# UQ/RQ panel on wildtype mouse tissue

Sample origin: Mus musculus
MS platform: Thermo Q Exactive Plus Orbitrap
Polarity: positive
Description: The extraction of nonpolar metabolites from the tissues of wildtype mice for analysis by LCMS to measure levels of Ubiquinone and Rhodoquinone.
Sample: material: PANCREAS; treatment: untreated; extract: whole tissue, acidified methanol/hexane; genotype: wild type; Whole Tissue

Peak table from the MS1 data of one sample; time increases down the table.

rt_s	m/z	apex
121	850.497	1.5e4
121	900.551	1.6e4
122	797.587	2.6e4
122	874.524	1.5e4
122	815.551	2.6e4
122	842.523	1.9e4
122	819.590	3.0e4
122	835.628	2.8e4
122	814.550	5.2e4
122	805.561	2.4e4
122	765.533	1.9e4
122	856.516	1.7e4
123	764.520	4.0e4
123	774.598	3.3e4
123	907.593	1.5e4
123	868.485	1.7e4
123	848.537	1.6e4
123	739.547	1.5e4
123	839.557	2.4e4
123	881.591	1.6e4
123	854.575	1.5e4
123	798.539	3.0e4
124	861.533	2.3e4
124	868.499	1.6e4
124	856.529	1.6e4
125	834.594	5.1e4
125	853.519	1.6e4
125	764.527	3.4e4
125	708.509	2.4e4
125	798.538	2.6e4
125	744.333	1.8e4
125	842.525	1.8e4
126	833.596	2.4e4
126	802.547	1.9e4
126	850.501	1.5e4
126	765.532	2.2e4
126	600.502	1.9e4
126	868.486	1.8e4
126	758.212	1.7e4
126	865.581	1.6e4
127	907.616	2.6e4
127	903.587	2.0e4
127	775.549	1.6e4
127	834.595	5.1e4
127	774.599	3.4e4
127	844.486	1.8e4
128	764.520	3.6e4
128	798.553	2.2e4
128	758.855	1.5e4
128	815.544	2.6e4
128	748.538	4.2e4
128	931.531	2.0e4
128	868.491	1.6e4
129	708.508	2.5e4
129	744.278	2.3e4
129	820.580	1.9e4
129	903.572	2.2e4
129	744.831	2.2e4
129	765.529	2.0e4
129	850.501	1.6e4
129	856.530	1.5e4
129	853.517	1.5e4
129	801.677	1.5e4
129	775.553	1.9e4
130	798.538	2.5e4
130	844.481	1.6e4
130	890.586	2.9e4
130	877.559	2.3e4
130	874.512	1.5e4
130	805.557	2.3e4
130	833.588	2.7e4
131	798.545	2.6e4
131	815.541	2.6e4
131	824.609	1.5e4
131	744.777	1.7e4
132	765.534	1.8e4
132	774.532	3.2e4
132	928.582	1.6e4
132	779.574	2.5e4
132	864.559	2.2e4
132	835.637	2.2e4
132	842.663	1.9e4
132	701.534	1.9e4
132	839.545	2.8e4
132	878.568	1.8e4
132	854.568	1.6e4
133	870.548	1.6e4
133	874.520	1.5e4
133	749.519	2.5e4
133	802.537	2.3e4
133	768.846	1.8e4
133	748.539	3.8e4
134	815.544	2.6e4
134	765.521	1.8e4
134	877.562	2.2e4
134	721.550	1.6e4
134	839.539	2.4e4
134	815.550	2.6e4
134	835.637	2.2e4
134	842.511	1.8e4
134	878.561	1.6e4
135	907.618	2.9e4
135	835.622	2.7e4
135	830.550	2.6e4
135	828.508	3.4e4
135	779.571	2.5e4
135	931.528	2.0e4
135	820.572	1.8e4
135	749.515	2.2e4
135	842.528	1.6e4
136	881.591	1.5e4
136	874.527	1.8e4
136	798.544	2.5e4
136	797.593	2.1e4
136	900.551	1.5e4
137	926.513	2.3e4
137	758.855	1.6e4
137	834.594	5.0e4
138	631.557	1.6e4
138	758.212	1.9e4
138	928.582	1.5e4
138	850.497	1.6e4
138	722.511	2.0e4
138	749.517	2.3e4
138	844.488	1.5e4
139	775.551	2.0e4
139	799.546	1.9e4
139	820.575	1.5e4
139	828.516	2.9e4
139	665.464	1.6e4
139	907.613	2.4e4
139	881.588	1.6e4
140	903.592	2.0e4
140	835.637	2.0e4
140	842.663	2.1e4
140	852.497	2.3e4
140	768.847	1.7e4
141	815.551	2.7e4
141	798.547	2.5e4
141	877.572	1.9e4
141	942.488	1.5e4
141	907.614	2.8e4
141	835.623	2.6e4
141	600.505	2.0e4
141	874.526	1.6e4
141	927.520	1.6e4
141	903.573	1.9e4
142	802.546	2.4e4
142	870.551	1.5e4
142	861.534	2.5e4
142	877.570	2.5e4
142	835.642	2.0e4
142	842.527	1.5e4
143	926.520	2.5e4
143	858.507	3.5e4
143	833.594	2.4e4
143	881.590	1.5e4
143	765.532	1.9e4
143	758.213	1.6e4
143	852.497	2.2e4
143	862.534	1.8e4
143	731.612	2.5e4
143	854.564	1.5e4
144	749.516	2.2e4
144	775.534	2.4e4
144	820.581	1.9e4
145	798.547	2.4e4
145	852.507	2.1e4
145	863.565	3.3e4
145	886.548	3.5e4
145	878.568	1.9e4
146	877.557	2.1e4
146	874.525	1.7e4
146	848.551	1.6e4
146	680.479	2.0e4
146	862.519	1.6e4
146	903.576	2.1e4
146	903.570	1.5e4
146	708.509	2.7e4
146	600.509	2.0e4
146	802.540	2.1e4
147	881.592	1.5e4
147	799.544	1.6e4
147	862.536	1.5e4
147	765.524	2.1e4
147	842.524	1.8e4
147	631.551	1.7e4
148	815.544	2.6e4
148	942.487	1.6e4
148	877.561	2.2e4
149	903.592	2.4e4
149	907.589	1.9e4
149	844.490	1.7e4
150	842.689	2.1e4
150	775.531	2.6e4
150	842.528	1.5e4
150	861.539	2.3e4
150	820.583	2.3e4
150	600.506	2.1e4
150	852.504	2.0e4
